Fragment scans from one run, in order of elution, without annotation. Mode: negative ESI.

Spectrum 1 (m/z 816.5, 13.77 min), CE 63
537.1 ... 4%
372.0 ... 3%
368.0 ... 3%
306.2 ... 6%
305.2 ... 59%
305.2 ... 4%
304.2 ... 12%
303.2 ... 37%
283.3 ... 2%
283.3 ... 19%
282.2 ... 4%
282.2 ... 3%
281.2 ... 21%
281.2 ... 4%
280.2 ... 9%
279.2 ... 100%
260.2 ... 3%
259.2 ... 2%
256.2 ... 17%
255.2 ... 83%
243.0 ... 3%
224.1 ... 13%
205.2 ... 2%
187.0 ... 3%
168.0 ... 56%
153.0 ... 3%
123.1 ... 3%
121.1 ... 2%

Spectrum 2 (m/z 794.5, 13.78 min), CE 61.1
662.8 ... 2%
597.0 ... 2%
556.0 ... 2%
463.0 ... 2%
458.0 ... 2%
446.0 ... 2%
444.0 ... 2%
389.9 ... 2%
323.0 ... 2%
283.3 ... 8%
283.0 ... 2%
282.2 ... 13%
281.2 ... 100%
280.2 ... 18%
280.2 ... 8%
279.2 ... 58%
279.0 ... 2%
257.2 ... 3%
256.2 ... 12%
256.2 ... 8%
255.2 ... 56%
224.1 ... 4%
185.0 ... 2%
170.0 ... 2%
169.0 ... 4%
168.0 ... 30%
135.0 ... 2%
130.3 ... 3%

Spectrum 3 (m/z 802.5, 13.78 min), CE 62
481.0 ... 3%
451.0 ... 4%
429.0 ... 3%
341.0 ... 2%
321.0 ... 3%
309.0 ... 2%
305.2 ... 3%
303.2 ... 8%
303.2 ... 6%
283.0 ... 4%
282.2 ... 9%
282.2 ... 4%
281.2 ... 63%
281.2 ... 16%
280.2 ... 33%
280.2 ... 6%
279.2 ... 100%
269.2 ... 2%
256.2 ... 11%
255.2 ... 69%
224.1 ... 11%
219.0 ... 3%
193.0 ... 3%
169.0 ... 4%
168.0 ... 29%
153.0 ... 4%
111.5 ... 3%
103.0 ... 3%

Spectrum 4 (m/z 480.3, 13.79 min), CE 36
461.0 ... 3%
432.9 ... 3%
403.0 ... 3%
357.0 ... 3%
355.0 ... 4%
353.0 ... 9%
343.0 ... 3%
343.0 ... 3%
339.0 ... 3%
311.0 ... 4%
295.0 ... 4%
283.3 ... 8%
269.0 ... 3%
267.0 ... 3%
257.2 ... 3%
257.0 ... 3%
257.0 ... 3%
256.2 ... 20%
256.2 ... 4%
255.2 ... 100%
242.1 ... 3%
224.1 ... 8%
224.0 ... 3%
188.0 ... 4%
168.0 ... 14%
153.0 ... 8%
153.0 ... 3%
147.0 ... 3%

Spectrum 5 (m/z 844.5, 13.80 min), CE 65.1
797.6 ... 2%
463.0 ... 2%
433.0 ... 1%
331.3 ... 3%
329.0 ... 2%
307.3 ... 2%
306.2 ... 2%
306.2 ... 3%
305.2 ... 26%
305.2 ... 2%
304.2 ... 4%
303.2 ... 26%
284.3 ... 8%
283.3 ... 43%
281.2 ... 1%
281.2 ... 2%
279.2 ... 3%
259.2 ... 3%
257.2 ... 1%
255.2 ... 5%
242.1 ... 2%
237.0 ... 1%
224.1 ... 8%
169.0 ... 2%
168.0 ... 100%
163.1 ... 1%
162.8 ... 1%
131.6 ... 2%

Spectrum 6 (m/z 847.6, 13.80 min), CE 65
799.7 ... 2%
449.3 ... 2%
306.2 ... 2%
305.2 ... 2%
284.3 ... 1%
283.3 ... 2%
279.2 ... 2%
255.2 ... 3%
169.0 ... 5%
168.0 ... 100%

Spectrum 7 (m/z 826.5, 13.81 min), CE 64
440.0 ... 4%
306.2 ... 7%
305.2 ... 54%
305.2 ... 8%
304.2 ... 13%
304.2 ... 4%
303.2 ... 32%
285.2 ... 4%
283.3 ... 16%
283.2 ... 7%
281.2 ... 36%
280.2 ... 17%
279.2 ... 100%
279.2 ... 4%
269.0 ... 5%
265.0 ... 4%
259.2 ... 4%
259.2 ... 4%
256.2 ... 22%
256.2 ... 5%
255.2 ... 96%
242.9 ... 5%
239.0 ... 4%
224.1 ... 17%
205.2 ... 4%
168.0 ... 61%
162.8 ... 4%
153.0 ... 8%

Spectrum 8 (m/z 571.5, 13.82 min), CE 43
493.0 ... 69%
471.0 ... 58%
460.0 ... 61%
455.0 ... 76%
454.0 ... 75%
427.0 ... 59%
412.9 ... 100%
408.9 ... 87%
407.0 ... 59%
382.9 ... 57%
372.0 ... 58%
363.0 ... 75%
354.0 ... 92%
347.0 ... 76%
339.0 ... 72%
323.0 ... 78%
319.0 ... 57%
310.0 ... 61%
291.0 ... 99%
285.0 ... 68%
273.0 ... 69%
253.0 ... 57%
233.0 ... 57%
225.0 ... 58%
205.2 ... 70%
193.0 ... 68%
172.1 ... 57%
171.0 ... 77%

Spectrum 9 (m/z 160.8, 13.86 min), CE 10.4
161.0 ... 7%
160.9 ... 3%
160.8 ... 100%
160.8 ... 13%

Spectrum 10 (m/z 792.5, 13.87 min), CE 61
577.0 ... 1%
571.0 ... 1%
449.3 ... 1%
421.9 ... 1%
379.0 ... 1%
345.0 ... 1%
283.3 ... 2%
282.2 ... 6%
281.2 ... 38%
280.2 ... 13%
280.2 ... 9%
279.2 ... 100%
267.0 ... 1%
258.2 ... 1%
257.2 ... 1%
256.2 ... 10%
256.2 ... 1%
255.2 ... 62%
224.1 ... 7%
193.0 ... 1%
169.0 ... 2%
168.0 ... 21%
139.0 ... 1%
114.0 ... 1%

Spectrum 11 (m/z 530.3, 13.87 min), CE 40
494.0 ... 1%
473.0 ... 1%
453.0 ... 1%
451.0 ... 1%
403.0 ... 1%
372.0 ... 1%
343.0 ... 1%
327.0 ... 2%
323.0 ... 1%
321.0 ... 1%
319.0 ... 2%
316.0 ... 1%
313.0 ... 1%
309.0 ... 2%
307.2 ... 1%
279.0 ... 1%
257.2 ... 2%
256.2 ... 21%
255.2 ... 100%
242.1 ... 2%
224.1 ... 10%
224.0 ... 1%
185.0 ... 1%
168.0 ... 4%
168.0 ... 1%
153.0 ... 3%
113.0 ... 1%
110.2 ... 1%

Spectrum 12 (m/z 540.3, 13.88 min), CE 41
483.0 ... 3%
401.0 ... 4%
379.0 ... 2%
379.0 ... 3%
375.0 ... 4%
371.9 ... 3%
353.0 ... 3%
341.0 ... 2%
337.0 ... 3%
327.0 ... 4%
323.0 ... 2%
317.0 ... 2%
311.0 ... 2%
299.0 ... 3%
267.0 ... 2%
256.2 ... 15%
255.2 ... 100%
242.1 ... 3%
225.1 ... 4%
224.3 ... 2%
224.1 ... 6%
221.0 ... 3%
191.0 ... 3%
181.9 ... 2%
168.0 ... 4%
154.0 ... 2%
131.0 ... 2%
100.2 ... 3%

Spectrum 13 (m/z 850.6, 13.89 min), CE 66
800.7 ... 2%
503.0 ... 1%
462.0 ... 1%
438.9 ... 1%
337.1 ... 1%
329.2 ... 1%
307.3 ... 1%
306.2 ... 1%
303.2 ... 5%
291.0 ... 1%
283.3 ... 5%
281.2 ... 5%
280.2 ... 2%
279.2 ... 3%
256.2 ... 2%
255.2 ... 6%
251.0 ... 1%
229.2 ... 2%
224.1 ... 2%
201.0 ... 2%
186.0 ... 1%
179.0 ... 1%
169.0 ... 9%
168.0 ... 100%
162.8 ... 1%
127.0 ... 1%
125.0 ... 1%
107.0 ... 1%

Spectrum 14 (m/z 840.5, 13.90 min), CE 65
519.0 ... 4%
362.0 ... 5%
331.3 ... 6%
330.2 ... 6%
329.2 ... 14%
329.0 ... 7%
327.2 ... 5%
325.0 ... 5%
313.0 ... 4%
305.2 ... 21%
304.2 ... 5%
303.2 ... 38%
303.2 ... 7%
283.3 ... 44%
282.2 ... 7%
282.2 ... 5%
281.2 ... 34%
279.2 ... 27%
279.2 ... 6%
267.0 ... 4%
259.2 ... 9%
256.2 ... 20%
255.2 ... 100%
224.1 ... 20%
168.0 ... 44%
155.0 ... 6%
153.0 ... 6%
117.1 ... 4%

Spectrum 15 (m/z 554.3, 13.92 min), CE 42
430.0 ... 4%
391.0 ... 15%
389.0 ... 8%
371.0 ... 4%
364.9 ... 4%
353.0 ... 4%
331.0 ... 5%
331.0 ... 5%
323.0 ... 5%
291.0 ... 4%
289.0 ... 4%
283.3 ... 59%
282.2 ... 12%
282.2 ... 7%
281.2 ... 77%
280.2 ... 26%
279.2 ... 100%
279.0 ... 5%
267.0 ... 5%
265.0 ... 4%
242.1 ... 8%
224.1 ... 25%
217.0 ... 4%
194.1 ... 4%
193.0 ... 4%
168.0 ... 6%
153.0 ... 9%
144.9 ... 4%

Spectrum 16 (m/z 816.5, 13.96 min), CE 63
769.6 ... 3%
478.0 ... 2%
476.0 ... 2%
307.3 ... 5%
306.2 ... 10%
305.2 ... 64%
304.2 ... 9%
304.2 ... 3%
303.2 ... 41%
286.2 ... 3%
285.2 ... 3%
283.3 ... 14%
281.2 ... 26%
281.2 ... 5%
280.2 ... 10%
279.2 ... 91%
259.2 ... 3%
259.2 ... 4%
257.2 ... 3%
256.2 ... 24%
255.2 ... 100%
242.1 ... 4%
227.0 ... 2%
225.1 ... 3%
224.1 ... 15%
168.0 ... 68%
153.0 ... 7%
122.6 ... 3%

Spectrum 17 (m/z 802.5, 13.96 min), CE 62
518.0 ... 2%
475.0 ... 2%
418.9 ... 2%
381.0 ... 2%
374.1 ... 3%
344.0 ... 2%
343.0 ... 2%
309.3 ... 2%
305.2 ... 3%
303.2 ... 3%
303.2 ... 3%
283.2 ... 2%
282.2 ... 6%
282.2 ... 3%
281.2 ... 37%
280.2 ... 14%
279.2 ... 100%
256.2 ... 9%
255.2 ... 42%
238.2 ... 2%
229.0 ... 2%
224.1 ... 9%
168.0 ... 18%
168.0 ... 4%
153.0 ... 2%
117.0 ... 2%
109.3 ... 3%
102.9 ... 3%

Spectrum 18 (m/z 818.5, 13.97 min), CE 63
771.6 ... 1%
491.0 ... 1%
475.0 ... 1%
307.3 ... 5%
307.2 ... 2%
306.2 ... 7%
305.2 ... 25%
304.2 ... 2%
303.2 ... 6%
284.3 ... 7%
284.2 ... 2%
283.3 ... 30%
282.2 ... 3%
281.2 ... 22%
281.0 ... 1%
280.2 ... 13%
280.2 ... 3%
279.2 ... 100%
257.2 ... 3%
256.2 ... 8%
256.2 ... 2%
255.2 ... 21%
224.1 ... 5%
169.0 ... 1%
168.0 ... 58%
163.1 ... 1%
153.0 ... 2%
145.0 ... 1%

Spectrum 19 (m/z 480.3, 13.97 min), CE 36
441.0 ... 3%
421.0 ... 2%
403.0 ... 3%
401.0 ... 2%
391.0 ... 2%
377.0 ... 2%
357.0 ... 4%
355.0 ... 2%
354.0 ... 2%
353.0 ... 2%
307.0 ... 3%
302.8 ... 2%
302.0 ... 2%
291.0 ... 2%
283.3 ... 2%
279.0 ... 4%
273.0 ... 3%
271.0 ... 3%
269.0 ... 2%
267.0 ... 3%
256.2 ... 7%
255.2 ... 100%
237.2 ... 3%
224.1 ... 8%
217.0 ... 2%
168.0 ... 5%
153.0 ... 2%
120.1 ... 3%

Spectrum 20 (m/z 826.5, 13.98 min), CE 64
592.9 ... 5%
453.0 ... 5%
414.9 ... 4%
306.2 ... 14%
305.2 ... 44%
304.2 ... 22%
304.2 ... 5%
303.2 ... 49%
303.0 ... 6%
284.3 ... 7%
283.3 ... 32%
282.2 ... 6%
282.2 ... 7%
281.2 ... 27%
281.2 ... 6%
280.2 ... 10%
279.2 ... 89%
267.0 ... 5%
257.2 ... 6%
256.2 ... 11%
255.2 ... 100%
249.0 ... 4%
224.1 ... 22%
168.0 ... 54%
168.0 ... 8%
153.0 ... 10%
117.0 ... 5%
109.0 ... 5%

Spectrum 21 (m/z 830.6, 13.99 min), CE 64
499.7 ... 4%
492.9 ... 4%
454.0 ... 4%
452.9 ... 4%
443.0 ... 5%
442.9 ... 4%
341.0 ... 4%
309.3 ... 5%
305.2 ... 7%
303.2 ... 10%
285.2 ... 4%
284.3 ... 19%
283.3 ... 63%
282.2 ... 5%
282.2 ... 5%
281.2 ... 29%
280.2 ... 21%
279.2 ... 100%
269.2 ... 4%
269.0 ... 4%
255.2 ... 6%
224.1 ... 11%
206.7 ... 4%
190.7 ... 4%
169.0 ... 6%
169.0 ... 5%
168.0 ... 88%
153.0 ... 4%

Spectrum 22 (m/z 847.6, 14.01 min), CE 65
799.6 ... 2%
306.2 ... 3%
305.2 ... 5%
305.2 ... 1%
284.3 ... 3%
283.3 ... 5%
283.2 ... 2%
279.2 ... 1%
255.2 ... 3%
169.0 ... 5%
168.0 ... 100%

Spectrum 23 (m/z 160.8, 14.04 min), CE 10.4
161.0 ... 11%
160.8 ... 100%
160.8 ... 29%
143.9 ... 4%
119.1 ... 2%
118.0 ... 6%

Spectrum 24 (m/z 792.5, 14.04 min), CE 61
321.0 ... 1%
283.3 ... 2%
282.2 ... 5%
282.2 ... 1%
281.2 ... 27%
281.2 ... 5%
280.2 ... 21%
279.2 ... 100%
257.2 ... 2%
256.2 ... 10%
256.2 ... 2%
255.2 ... 59%
225.1 ... 2%
224.1 ... 6%
224.0 ... 1%
185.0 ... 1%
169.0 ... 2%
168.0 ... 18%
153.0 ... 2%
105.9 ... 1%

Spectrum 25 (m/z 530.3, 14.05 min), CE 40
493.0 ... 1%
451.0 ... 2%
374.0 ... 2%
369.0 ... 2%
367.0 ... 2%
365.0 ... 2%
341.0 ... 2%
328.9 ... 2%
317.0 ... 3%
315.0 ... 2%
306.2 ... 1%
303.0 ... 1%
297.0 ... 1%
291.0 ... 2%
277.0 ... 2%
269.0 ... 2%
257.2 ... 3%
256.2 ... 23%
256.2 ... 2%
255.2 ... 100%
245.0 ... 1%
224.1 ... 7%
203.0 ... 1%
168.0 ... 4%
153.0 ... 5%
148.0 ... 1%
143.0 ... 1%
125.0 ... 1%

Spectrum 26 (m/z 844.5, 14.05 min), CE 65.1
797.6 ... 3%
355.0 ... 2%
331.3 ... 3%
307.3 ... 3%
307.2 ... 4%
306.2 ... 5%
306.2 ... 5%
305.2 ... 26%
304.2 ... 5%
303.2 ... 23%
284.3 ... 14%
283.5 ... 2%
283.3 ... 63%
281.3 ... 2%
281.2 ... 5%
279.2 ... 4%
279.2 ... 3%
259.2 ... 3%
256.2 ... 3%
255.2 ... 5%
241.0 ... 2%
224.1 ... 6%
217.0 ... 3%
205.2 ... 3%
169.0 ... 3%
168.0 ... 100%
135.1 ... 2%
108.1 ... 2%

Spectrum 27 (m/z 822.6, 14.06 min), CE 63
772.6 ... 3%
500.0 ... 3%
468.0 ... 3%
319.0 ... 3%
307.3 ... 5%
303.2 ... 13%
303.2 ... 3%
285.3 ... 6%
284.3 ... 10%
283.3 ... 53%
283.2 ... 5%
282.2 ... 14%
282.2 ... 7%
281.2 ... 40%
281.2 ... 8%
280.2 ... 27%
279.2 ... 73%
271.0 ... 3%
255.2 ... 21%
255.2 ... 7%
224.1 ... 9%
170.0 ... 3%
169.0 ... 9%
168.0 ... 100%
153.0 ... 3%
128.5 ... 3%
123.0 ... 4%
113.9 ... 3%

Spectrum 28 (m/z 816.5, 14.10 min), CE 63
769.6 ... 3%
638.3 ... 3%
591.1 ... 3%
331.9 ... 2%
307.3 ... 7%
306.2 ... 6%
306.2 ... 7%
305.2 ... 49%
304.2 ... 8%
303.2 ... 33%
285.2 ... 3%
283.3 ... 14%
282.2 ... 3%
281.2 ... 25%
280.2 ... 5%
280.2 ... 3%
279.2 ... 100%
260.2 ... 3%
259.2 ... 4%
259.2 ... 3%
257.2 ... 2%
256.2 ... 15%
255.2 ... 100%
224.1 ... 17%
169.0 ... 4%
168.0 ... 44%
153.0 ... 5%
101.0 ... 3%

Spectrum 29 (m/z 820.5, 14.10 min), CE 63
771.6 ... 2%
771.5 ... 2%
449.0 ... 2%
376.0 ... 2%
307.3 ... 5%
307.2 ... 3%
306.2 ... 3%
306.2 ... 2%
305.2 ... 9%
305.2 ... 4%
303.2 ... 3%
285.3 ... 2%
284.3 ... 13%
283.3 ... 44%
282.2 ... 5%
281.2 ... 31%
281.2 ... 6%
280.2 ... 24%
279.2 ... 100%
256.2 ... 3%
255.2 ... 12%
255.2 ... 3%
224.1 ... 4%
224.0 ... 2%
183.0 ... 2%
169.0 ... 5%
168.0 ... 70%
153.0 ... 4%

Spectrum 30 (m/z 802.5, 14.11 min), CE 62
653.0 ... 3%
524.9 ... 3%
517.0 ... 4%
463.0 ... 2%
459.0 ... 2%
444.0 ... 2%
428.9 ... 2%
306.9 ... 2%
305.2 ... 4%
304.2 ... 3%
303.2 ... 9%
301.2 ... 2%
283.2 ... 2%
282.2 ... 12%
281.2 ... 40%
280.2 ... 27%
279.2 ... 100%
257.2 ... 3%
256.2 ... 9%
255.2 ... 62%
224.1 ... 6%
205.0 ... 2%
205.0 ... 2%
194.1 ... 2%
177.1 ... 2%
168.0 ... 17%
153.0 ... 3%
120.2 ... 2%

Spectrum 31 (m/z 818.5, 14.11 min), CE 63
555.9 ... 1%
516.9 ... 1%
507.0 ... 1%
459.0 ... 1%
389.0 ... 1%
360.0 ... 1%
307.2 ... 5%
307.2 ... 1%
306.2 ... 4%
305.2 ... 28%
304.2 ... 2%
303.2 ... 4%
284.3 ... 6%
283.3 ... 38%
282.2 ... 3%
282.2 ... 2%
281.2 ... 24%
280.2 ... 15%
279.2 ... 100%
257.2 ... 2%
256.2 ... 6%
255.2 ... 28%
231.0 ... 1%
224.1 ... 7%
205.2 ... 1%
168.0 ... 58%
163.1 ... 1%
153.0 ... 1%

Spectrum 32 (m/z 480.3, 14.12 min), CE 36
441.0 ... 4%
440.9 ... 4%
421.0 ... 4%
401.0 ... 3%
381.0 ... 5%
379.0 ... 4%
355.0 ... 7%
354.0 ... 3%
329.0 ... 4%
327.0 ... 4%
315.0 ... 4%
304.0 ... 4%
298.0 ... 4%
291.0 ... 5%
283.3 ... 4%
279.0 ... 3%
279.0 ... 7%
265.0 ... 4%
257.2 ... 5%
256.2 ... 28%
255.2 ... 100%
253.0 ... 4%
242.1 ... 8%
224.1 ... 12%
224.0 ... 5%
153.0 ... 12%
143.0 ... 4%
129.0 ... 4%

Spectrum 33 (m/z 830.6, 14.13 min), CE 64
453.0 ... 3%
427.0 ... 4%
307.3 ... 3%
305.2 ... 7%
303.2 ... 9%
285.2 ... 6%
284.3 ... 16%
284.2 ... 7%
283.3 ... 44%
282.2 ... 5%
282.2 ... 5%
282.2 ... 4%
281.2 ... 29%
281.2 ... 10%
280.2 ... 23%
280.2 ... 8%
279.2 ... 100%
269.2 ... 3%
258.0 ... 4%
255.2 ... 11%
241.0 ... 5%
229.3 ... 3%
224.1 ... 11%
217.0 ... 5%
169.0 ... 6%
168.0 ... 80%
153.0 ... 3%
103.0 ... 4%

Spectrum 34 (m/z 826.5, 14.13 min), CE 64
545.0 ... 6%
541.0 ... 4%
501.0 ... 5%
471.0 ... 4%
465.0 ... 5%
463.0 ... 4%
422.0 ... 4%
401.0 ... 6%
306.2 ... 12%
305.2 ... 66%
304.2 ... 16%
303.2 ... 47%
283.3 ... 27%
281.2 ... 28%
280.2 ... 10%
279.2 ... 100%
259.2 ... 5%
256.2 ... 17%
255.2 ... 90%
241.0 ... 4%
230.0 ... 4%
224.1 ... 36%
187.0 ... 6%
179.0 ... 5%
169.0 ... 5%
168.0 ... 71%
153.0 ... 10%
125.0 ... 6%

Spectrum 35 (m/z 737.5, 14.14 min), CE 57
687.5 ... 3%
505.0 ... 1%
503.0 ... 2%
489.0 ... 2%
451.0 ... 2%
444.0 ... 1%
442.0 ... 1%
439.0 ... 2%
427.0 ... 3%
425.0 ... 1%
419.3 ... 1%
379.0 ... 1%
359.0 ... 1%
319.0 ... 1%
316.9 ... 2%
305.0 ... 1%
281.0 ... 1%
279.2 ... 3%
267.0 ... 1%
207.0 ... 1%
198.1 ... 1%
193.0 ... 2%
178.0 ... 2%
169.0 ... 11%
169.0 ... 2%
168.0 ... 100%
162.8 ... 2%
153.0 ... 1%

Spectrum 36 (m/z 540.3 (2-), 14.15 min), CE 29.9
543.0 ... 3%
481.3 ... 4%
480.3 ... 13%
480.2 ... 3%
443.0 ... 3%
442.9 ... 3%
417.0 ... 3%
413.0 ... 4%
405.0 ... 2%
393.0 ... 3%
379.0 ... 3%
377.0 ... 2%
359.0 ... 4%
337.0 ... 4%
314.9 ... 3%
306.0 ... 3%
267.2 ... 2%
257.2 ... 4%
256.2 ... 12%
255.2 ... 100%
242.1 ... 3%
242.0 ... 2%
224.1 ... 17%
224.0 ... 5%
219.0 ... 4%
147.0 ... 4%
143.0 ... 2%
131.0 ... 3%

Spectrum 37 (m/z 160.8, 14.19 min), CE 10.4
161.2 ... 9%
160.8 ... 100%
143.0 ... 10%
141.0 ... 6%

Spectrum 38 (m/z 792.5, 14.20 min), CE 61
479.0 ... 1%
283.3 ... 1%
282.2 ... 4%
282.2 ... 2%
281.2 ... 40%
280.3 ... 1%
280.2 ... 17%
279.2 ... 100%
261.2 ... 1%
257.2 ... 1%
256.2 ... 9%
255.2 ... 64%
224.1 ... 7%
224.0 ... 2%
194.5 ... 1%
171.0 ... 1%
170.0 ... 1%
169.0 ... 2%
168.0 ... 16%
153.0 ... 1%
145.4 ... 1%
137.0 ... 1%
105.0 ... 1%

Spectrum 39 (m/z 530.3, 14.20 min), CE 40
480.3 ... 1%
453.0 ... 1%
451.0 ... 1%
427.0 ... 2%
403.0 ... 1%
387.0 ... 2%
353.0 ... 2%
349.0 ... 1%
347.0 ... 2%
341.0 ... 2%
340.9 ... 2%
327.0 ... 2%
303.0 ... 1%
301.0 ... 2%
291.0 ... 1%
279.0 ... 1%
257.2 ... 1%
256.2 ... 18%
255.2 ... 100%
242.1 ... 2%
241.1 ... 1%
225.1 ... 2%
224.1 ... 12%
171.0 ... 2%
168.0 ... 7%
153.0 ... 5%
153.0 ... 3%
147.0 ... 1%

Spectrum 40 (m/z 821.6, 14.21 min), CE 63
771.6 ... 2%
341.0 ... 2%
309.2 ... 3%
307.3 ... 3%
306.2 ... 2%
306.2 ... 3%
305.2 ... 3%
285.3 ... 3%
284.3 ... 16%
283.3 ... 47%
283.2 ... 4%
282.2 ... 9%
281.3 ... 2%
281.2 ... 36%
280.2 ... 32%
279.2 ... 74%
256.2 ... 3%
255.2 ... 8%
253.2 ... 2%
224.1 ... 4%
205.0 ... 2%
170.0 ... 2%
169.0 ... 3%
168.0 ... 100%
165.0 ... 2%
151.0 ... 3%
141.1 ... 2%
119.0 ... 2%

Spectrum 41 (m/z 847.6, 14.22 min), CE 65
799.7 ... 1%
307.3 ... 2%
306.2 ... 3%
305.2 ... 9%
303.2 ... 1%
284.3 ... 3%
283.3 ... 6%
281.2 ... 1%
279.2 ... 2%
255.2 ... 3%
255.2 ... 1%
224.1 ... 2%
170.0 ... 2%
169.0 ... 4%
168.0 ... 100%
153.0 ... 2%

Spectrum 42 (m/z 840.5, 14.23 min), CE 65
441.0 ... 5%
329.2 ... 7%
327.2 ... 8%
305.2 ... 19%
304.2 ... 11%
303.2 ... 66%
303.2 ... 8%
302.0 ... 4%
285.3 ... 7%
283.3 ... 36%
283.0 ... 5%
282.2 ... 8%
281.2 ... 24%
280.2 ... 6%
279.2 ... 25%
259.2 ... 9%
256.2 ... 16%
255.2 ... 100%
242.1 ... 5%
231.2 ... 5%
224.1 ... 16%
224.0 ... 8%
169.0 ... 4%
168.0 ... 48%
153.0 ... 8%
135.1 ... 4%
107.1 ... 8%
105.1 ... 9%

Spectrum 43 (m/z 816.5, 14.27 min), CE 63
453.0 ... 4%
395.0 ... 2%
307.2 ... 4%
306.2 ... 9%
306.2 ... 5%
305.3 ... 3%
305.2 ... 60%
304.2 ... 9%
303.2 ... 39%
283.3 ... 22%
283.2 ... 3%
281.2 ... 30%
280.2 ... 11%
279.2 ... 100%
277.2 ... 4%
259.2 ... 8%
257.2 ... 3%
256.2 ... 16%
255.2 ... 92%
242.1 ... 3%
233.2 ... 3%
231.2 ... 3%
225.1 ... 4%
224.1 ... 11%
206.1 ... 2%
168.0 ... 39%
153.0 ... 5%
110.6 ... 3%

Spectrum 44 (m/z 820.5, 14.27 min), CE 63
771.6 ... 1%
771.6 ... 1%
555.0 ... 1%
491.0 ... 2%
431.0 ... 2%
409.0 ... 1%
409.0 ... 2%
399.9 ... 1%
307.2 ... 5%
305.2 ... 8%
305.2 ... 2%
303.2 ... 1%
284.3 ... 9%
283.3 ... 44%
282.2 ... 5%
281.2 ... 25%
280.2 ... 19%
279.2 ... 100%
256.2 ... 4%
255.2 ... 7%
225.1 ... 2%
224.1 ... 6%
205.0 ... 2%
197.0 ... 2%
168.0 ... 65%
153.0 ... 2%
137.0 ... 1%
122.8 ... 2%

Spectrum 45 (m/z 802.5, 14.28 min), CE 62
537.0 ... 2%
526.9 ... 2%
510.0 ... 2%
495.0 ... 2%
369.0 ... 3%
365.0 ... 2%
304.2 ... 2%
303.2 ... 4%
303.2 ... 3%
282.2 ... 9%
281.2 ... 41%
280.2 ... 25%
279.2 ... 100%
256.2 ... 18%
256.2 ... 2%
255.2 ... 69%
243.0 ... 2%
224.1 ... 7%
221.0 ... 2%
178.9 ... 2%
169.0 ... 4%
168.0 ... 19%
166.8 ... 2%
153.0 ... 2%
146.0 ... 2%
123.6 ... 5%
111.0 ... 2%
103.0 ... 2%

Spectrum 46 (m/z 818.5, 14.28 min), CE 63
307.3 ... 5%
306.2 ... 5%
305.2 ... 26%
304.2 ... 1%
304.2 ... 1%
303.2 ... 5%
284.3 ... 4%
283.3 ... 34%
282.2 ... 7%
281.2 ... 19%
281.0 ... 2%
280.2 ... 16%
279.2 ... 100%
269.0 ... 1%
259.2 ... 1%
256.2 ... 5%
255.2 ... 26%
225.1 ... 1%
224.1 ... 9%
170.0 ... 1%
169.0 ... 1%
168.0 ... 44%
153.0 ... 2%
150.9 ... 1%
144.8 ... 1%
138.0 ... 2%
135.0 ... 1%
121.7 ... 2%

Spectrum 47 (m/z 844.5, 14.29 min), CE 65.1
514.0 ... 2%
331.3 ... 4%
331.2 ... 2%
309.3 ... 3%
307.3 ... 3%
307.2 ... 3%
306.2 ... 7%
305.2 ... 30%
304.2 ... 7%
304.2 ... 2%
303.2 ... 19%
285.3 ... 3%
284.3 ... 12%
283.3 ... 62%
281.2 ... 4%
280.2 ... 3%
279.2 ... 7%
279.0 ... 2%
260.2 ... 2%
259.2 ... 6%
255.2 ... 5%
255.2 ... 3%
225.1 ... 3%
224.1 ... 7%
220.1 ... 2%
169.0 ... 3%
168.0 ... 100%
129.0 ... 3%

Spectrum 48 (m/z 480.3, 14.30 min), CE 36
443.0 ... 3%
441.0 ... 4%
414.9 ... 3%
403.0 ... 7%
372.0 ... 4%
353.0 ... 4%
353.0 ... 4%
341.0 ... 4%
333.0 ... 3%
321.0 ... 3%
319.0 ... 5%
315.0 ... 4%
313.0 ... 5%
296.9 ... 3%
291.0 ... 9%
285.0 ... 3%
279.0 ... 3%
257.0 ... 3%
256.2 ... 22%
256.2 ... 3%
255.2 ... 100%
249.0 ... 3%
233.0 ... 3%
229.0 ... 3%
224.1 ... 7%
168.0 ... 10%
167.0 ... 4%
153.0 ... 5%

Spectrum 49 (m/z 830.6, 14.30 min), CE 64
713.9 ... 3%
603.0 ... 3%
520.0 ... 3%
441.0 ... 4%
307.3 ... 10%
307.2 ... 4%
305.2 ... 6%
304.2 ... 4%
303.2 ... 9%
284.3 ... 8%
283.3 ... 50%
283.2 ... 18%
282.2 ... 6%
281.2 ... 29%
280.2 ... 25%
279.2 ... 100%
269.2 ... 4%
255.2 ... 12%
241.0 ... 5%
224.1 ... 7%
224.0 ... 4%
169.0 ... 3%
169.0 ... 4%
168.0 ... 64%
135.0 ... 4%
130.9 ... 5%
128.9 ... 3%
102.9 ... 3%

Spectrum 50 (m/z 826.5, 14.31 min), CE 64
627.8 ... 3%
541.0 ... 4%
515.0 ... 4%
425.0 ... 4%
365.1 ... 4%
327.0 ... 5%
306.2 ... 9%
306.2 ... 5%
305.2 ... 54%
304.2 ... 11%
303.2 ... 36%
287.2 ... 4%
284.3 ... 6%
283.3 ... 14%
281.2 ... 23%
280.2 ... 11%
280.2 ... 8%
279.2 ... 100%
259.2 ... 4%
256.2 ... 12%
256.2 ... 5%
255.2 ... 77%
231.2 ... 4%
224.1 ... 16%
168.0 ... 73%
153.0 ... 5%
129.5 ... 4%
120.7 ... 4%

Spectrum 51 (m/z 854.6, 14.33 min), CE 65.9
797.6 ... 7%
469.0 ... 6%
467.0 ... 8%
306.2 ... 8%
306.2 ... 6%
305.2 ... 56%
305.2 ... 29%
304.2 ... 7%
303.2 ... 54%
297.0 ... 6%
285.3 ... 7%
284.3 ... 29%
283.3 ... 93%
281.2 ... 18%
279.2 ... 7%
259.2 ... 6%
256.2 ... 8%
255.2 ... 29%
224.1 ... 12%
224.1 ... 10%
203.0 ... 6%
169.0 ... 7%
169.0 ... 8%
168.0 ... 100%
168.0 ... 36%
153.0 ... 14%
136.9 ... 6%
135.0 ... 6%

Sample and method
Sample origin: Homo sapiens
MS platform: Agilent 6550 QTOF
Preparation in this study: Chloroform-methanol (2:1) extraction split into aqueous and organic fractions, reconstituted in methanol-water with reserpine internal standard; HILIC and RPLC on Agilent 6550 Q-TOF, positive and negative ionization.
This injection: method: RPLC negative mode; material: follicular fluid; sample source: Follicular fluid; fertility status: Control
Project: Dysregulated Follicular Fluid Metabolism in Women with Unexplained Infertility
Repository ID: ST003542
